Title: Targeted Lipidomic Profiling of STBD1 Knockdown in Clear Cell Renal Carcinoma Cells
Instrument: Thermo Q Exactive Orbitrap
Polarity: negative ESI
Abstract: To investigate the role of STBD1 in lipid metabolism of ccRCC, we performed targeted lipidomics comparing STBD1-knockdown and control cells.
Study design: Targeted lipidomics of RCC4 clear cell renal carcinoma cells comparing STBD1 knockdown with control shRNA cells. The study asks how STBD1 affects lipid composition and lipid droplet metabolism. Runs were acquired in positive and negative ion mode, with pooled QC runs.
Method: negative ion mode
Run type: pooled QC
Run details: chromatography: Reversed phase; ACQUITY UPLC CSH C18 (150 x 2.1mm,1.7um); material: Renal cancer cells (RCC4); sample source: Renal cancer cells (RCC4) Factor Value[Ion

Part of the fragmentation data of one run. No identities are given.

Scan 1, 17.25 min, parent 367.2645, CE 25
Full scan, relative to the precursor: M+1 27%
high [over 50%]: 367.264 | mid [10 to 50%]: 94.923, 187.942, 231.931 | low [up to 10%]: 92.926, 205.161, 273.719

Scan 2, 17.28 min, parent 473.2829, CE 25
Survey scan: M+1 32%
high [over 50%]: 473.282 | low [up to 10%]: 111.878, 217.006, 245.969

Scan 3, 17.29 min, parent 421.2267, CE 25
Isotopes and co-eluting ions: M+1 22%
high [over 50%]: 80.963 | mid [10 to 50%]: 89.195, 97.478, 107.274, 181.638, 190.831, 421.226

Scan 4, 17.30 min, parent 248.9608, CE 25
high [over 50%]: 112.984

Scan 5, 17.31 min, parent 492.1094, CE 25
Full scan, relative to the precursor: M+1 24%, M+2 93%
high [over 50%]: 456.132, 492.109 | mid [10 to 50%]: 209.205, 220.853, 247.062

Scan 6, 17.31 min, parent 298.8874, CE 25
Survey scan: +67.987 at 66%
high [over 50%]: 94.924 | mid [10 to 50%]: 102.955, 104.952 | low [up to 10%]: 99.037, 141.870

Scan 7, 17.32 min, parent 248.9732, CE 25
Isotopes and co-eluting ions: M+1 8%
high [over 50%]: 248.973 | low [up to 10%]: 112.984

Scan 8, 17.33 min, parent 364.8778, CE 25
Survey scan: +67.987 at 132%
high [over 50%]: 92.926, 102.955 | mid [10 to 50%]: 109.061, 223.239, 228.902, 248.182, 274.193, 284.099, 290.730

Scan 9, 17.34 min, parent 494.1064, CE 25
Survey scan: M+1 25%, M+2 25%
high [over 50%]: 456.131, 458.129 | mid [10 to 50%]: 84.878, 222.850, 409.219, 494.108

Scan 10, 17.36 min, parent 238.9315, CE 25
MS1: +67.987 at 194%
high [over 50%]: 102.956 | low [up to 10%]: 104.100, 112.984, 169.190, 173.881, 189.053, 195.139

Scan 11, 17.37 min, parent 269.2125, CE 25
high [over 50%]: 269.213 | mid [10 to 50%]: 92.926 | low [up to 10%]: 94.923, 107.049, 149.096, 191.091, 266.277

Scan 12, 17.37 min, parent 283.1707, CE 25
high [over 50%]: 283.167 | mid [10 to 50%]: 107.049, 123.862, 137.016, 163.111, 218.164, 239.202, 255.765, 265.179

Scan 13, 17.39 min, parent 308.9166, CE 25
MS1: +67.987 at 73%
high [over 50%]: 104.953 | mid [10 to 50%]: 112.984, 220.853 | low [up to 10%]: 176.975, 286.157

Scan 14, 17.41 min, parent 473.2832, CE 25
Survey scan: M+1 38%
high [over 50%]: 473.282 | low [up to 10%]: 84.075, 159.885, 416.113

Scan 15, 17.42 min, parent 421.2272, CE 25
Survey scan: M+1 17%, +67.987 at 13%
high [over 50%]: 80.963, 421.228 | mid [10 to 50%]: 97.477, 145.167

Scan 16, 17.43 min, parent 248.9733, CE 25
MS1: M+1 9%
high [over 50%]: 248.973 | low [up to 10%]: 112.984

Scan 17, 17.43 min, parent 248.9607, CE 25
high [over 50%]: 112.984

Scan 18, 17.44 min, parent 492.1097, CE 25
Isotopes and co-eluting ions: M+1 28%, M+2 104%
high [over 50%]: 456.133 | mid [10 to 50%]: 220.854, 392.730, 407.913, 492.109

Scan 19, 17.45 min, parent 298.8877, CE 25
high [over 50%]: 94.924 | mid [10 to 50%]: 102.955, 104.952 | low [up to 10%]: 143.828, 212.804, 212.828, 271.007

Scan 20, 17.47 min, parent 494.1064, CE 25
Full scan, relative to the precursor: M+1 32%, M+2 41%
high [over 50%]: 458.130, 494.106 | mid [10 to 50%]: 80.095, 124.978, 146.986, 222.850, 287.144, 456.133, 468.757

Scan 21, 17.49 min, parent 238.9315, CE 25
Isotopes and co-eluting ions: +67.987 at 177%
high [over 50%]: 102.955 | low [up to 10%]: 112.985, 114.079, 116.018, 117.894, 154.063, 170.813, 195.138

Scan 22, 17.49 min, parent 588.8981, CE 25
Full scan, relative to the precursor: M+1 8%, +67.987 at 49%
high [over 50%]: 112.984 | mid [10 to 50%]: 84.837, 97.479, 102.469, 248.961, 495.624

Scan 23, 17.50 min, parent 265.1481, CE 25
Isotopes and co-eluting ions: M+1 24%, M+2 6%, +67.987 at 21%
high [over 50%]: 265.148 | low [up to 10%]: 96.958, 111.061, 114.932, 123.913, 124.154, 219.845

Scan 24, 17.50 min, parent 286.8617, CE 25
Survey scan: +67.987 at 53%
high [over 50%]: 92.927 | mid [10 to 50%]: 102.955 | low [up to 10%]: 150.885, 172.121, 182.873, 216.830

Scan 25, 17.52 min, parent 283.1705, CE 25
high [over 50%]: 283.167 | mid [10 to 50%]: 107.049, 116.075, 163.112, 265.180, 277.736

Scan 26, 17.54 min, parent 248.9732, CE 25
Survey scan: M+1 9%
high [over 50%]: 248.973 | low [up to 10%]: 112.984

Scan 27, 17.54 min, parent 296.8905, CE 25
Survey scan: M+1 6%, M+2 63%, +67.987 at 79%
high [over 50%]: 92.927, 102.956

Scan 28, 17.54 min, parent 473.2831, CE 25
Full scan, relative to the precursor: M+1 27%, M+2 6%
high [over 50%]: 473.282 | low [up to 10%]: 81.913, 97.478, 109.563, 130.185, 133.355, 192.148

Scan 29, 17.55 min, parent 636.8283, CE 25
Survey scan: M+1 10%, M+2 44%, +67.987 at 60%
high [over 50%]: 102.955, 238.932, 296.890, 580.164, 580.244, 580.367 | mid [10 to 50%]: 143.128, 228.902, 530.953

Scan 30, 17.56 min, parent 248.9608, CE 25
high [over 50%]: 112.984

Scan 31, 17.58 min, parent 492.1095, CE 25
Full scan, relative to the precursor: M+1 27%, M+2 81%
high [over 50%]: 456.133 | mid [10 to 50%]: 220.854, 492.109 | low [up to 10%]: 86.112, 97.055, 155.867, 200.205

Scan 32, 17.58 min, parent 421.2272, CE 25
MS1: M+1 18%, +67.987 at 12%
high [over 50%]: 80.963, 421.225 | mid [10 to 50%]: 81.157, 97.478, 123.347, 163.897, 212.317, 308.654

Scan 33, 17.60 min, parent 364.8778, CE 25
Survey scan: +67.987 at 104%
high [over 50%]: 92.927, 102.955 | mid [10 to 50%]: 196.028, 228.065, 228.903, 266.267

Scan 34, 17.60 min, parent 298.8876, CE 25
high [over 50%]: 94.924 | mid [10 to 50%]: 102.955, 104.952, 136.060 | low [up to 10%]: 147.867

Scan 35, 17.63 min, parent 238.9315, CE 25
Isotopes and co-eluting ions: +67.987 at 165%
high [over 50%]: 102.956 | low [up to 10%]: 112.984, 195.139

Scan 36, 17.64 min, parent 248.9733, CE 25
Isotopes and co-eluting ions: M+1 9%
high [over 50%]: 248.973 | low [up to 10%]: 112.984

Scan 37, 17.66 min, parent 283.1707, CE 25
high [over 50%]: 283.167 | mid [10 to 50%]: 107.049, 163.112, 172.907, 226.212, 257.019

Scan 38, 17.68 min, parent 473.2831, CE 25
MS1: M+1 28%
high [over 50%]: 473.282 | low [up to 10%]: 92.832, 97.477, 97.483, 115.243, 147.629, 351.724, 434.279

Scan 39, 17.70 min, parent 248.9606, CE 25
high [over 50%]: 112.984

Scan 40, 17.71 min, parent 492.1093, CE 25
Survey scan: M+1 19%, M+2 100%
high [over 50%]: 456.132 | mid [10 to 50%]: 220.853, 492.107 | low [up to 10%]: 91.058, 168.190, 169.130, 172.050, 184.130, 382.975

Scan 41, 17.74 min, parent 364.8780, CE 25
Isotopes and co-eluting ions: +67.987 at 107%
high [over 50%]: 92.927, 102.955 | mid [10 to 50%]: 170.941, 227.976, 228.903, 362.987

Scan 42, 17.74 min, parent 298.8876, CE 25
high [over 50%]: 94.924 | mid [10 to 50%]: 102.955, 104.952, 200.153 | low [up to 10%]: 174.197

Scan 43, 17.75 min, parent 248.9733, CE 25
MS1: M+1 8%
high [over 50%]: 248.973 | low [up to 10%]: 112.984

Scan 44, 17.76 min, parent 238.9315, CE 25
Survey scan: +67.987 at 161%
high [over 50%]: 102.956 | low [up to 10%]: 112.984, 195.139

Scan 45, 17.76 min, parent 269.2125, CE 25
high [over 50%]: 269.212 | mid [10 to 50%]: 92.926, 94.923 | low [up to 10%]: 139.049, 146.084, 225.222

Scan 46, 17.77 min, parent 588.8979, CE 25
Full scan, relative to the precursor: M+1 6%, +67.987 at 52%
high [over 50%]: 112.984 | mid [10 to 50%]: 121.078, 180.973, 208.221, 238.015, 248.042, 248.962, 272.908, 389.669, 417.415

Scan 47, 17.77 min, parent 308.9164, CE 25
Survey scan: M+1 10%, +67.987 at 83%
high [over 50%]: 104.953 | mid [10 to 50%]: 220.853, 291.201 | low [up to 10%]: 111.103

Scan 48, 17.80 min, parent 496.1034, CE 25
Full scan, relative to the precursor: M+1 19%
high [over 50%]: 458.130, 496.104 | mid [10 to 50%]: 190.821, 267.164, 309.259, 392.426, 460.130

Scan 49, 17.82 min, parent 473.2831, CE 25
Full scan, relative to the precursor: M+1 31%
high [over 50%]: 473.282 | low [up to 10%]: 161.165, 172.954, 224.773, 367.015

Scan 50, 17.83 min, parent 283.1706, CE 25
high [over 50%]: 283.167 | mid [10 to 50%]: 107.049, 163.112

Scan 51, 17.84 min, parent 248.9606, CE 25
high [over 50%]: 112.984

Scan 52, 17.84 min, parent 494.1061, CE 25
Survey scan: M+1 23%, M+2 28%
high [over 50%]: 458.134 | mid [10 to 50%]: 222.849, 297.185, 309.902, 398.754, 456.133, 494.106

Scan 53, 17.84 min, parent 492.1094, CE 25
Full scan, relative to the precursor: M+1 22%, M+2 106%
high [over 50%]: 456.132 | mid [10 to 50%]: 220.853, 492.109 | low [up to 10%]: 116.982, 153.122, 191.206, 191.945, 473.320

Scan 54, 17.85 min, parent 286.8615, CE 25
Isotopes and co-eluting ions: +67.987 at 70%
high [over 50%]: 92.927 | mid [10 to 50%]: 102.955 | low [up to 10%]: 172.983

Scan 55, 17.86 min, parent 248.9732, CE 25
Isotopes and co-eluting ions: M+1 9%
high [over 50%]: 248.973 | low [up to 10%]: 112.984

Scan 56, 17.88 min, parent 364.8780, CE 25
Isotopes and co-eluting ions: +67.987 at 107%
high [over 50%]: 92.926, 102.955, 228.902 | mid [10 to 50%]: 83.895

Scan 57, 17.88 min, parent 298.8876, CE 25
high [over 50%]: 94.924 | mid [10 to 50%]: 102.955, 104.952, 178.222

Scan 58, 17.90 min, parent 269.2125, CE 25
high [over 50%]: 269.212 | mid [10 to 50%]: 92.926 | low [up to 10%]: 94.923, 107.049, 149.096, 199.891, 240.824

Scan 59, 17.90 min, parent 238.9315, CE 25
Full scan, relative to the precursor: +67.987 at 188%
high [over 50%]: 102.955 | mid [10 to 50%]: 195.139 | low [up to 10%]: 112.984, 222.076

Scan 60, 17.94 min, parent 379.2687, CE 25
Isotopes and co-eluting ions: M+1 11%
high [over 50%]: 174.955 | mid [10 to 50%]: 75.476, 83.353, 92.358, 134.388, 137.210, 184.742, 204.872, 231.260
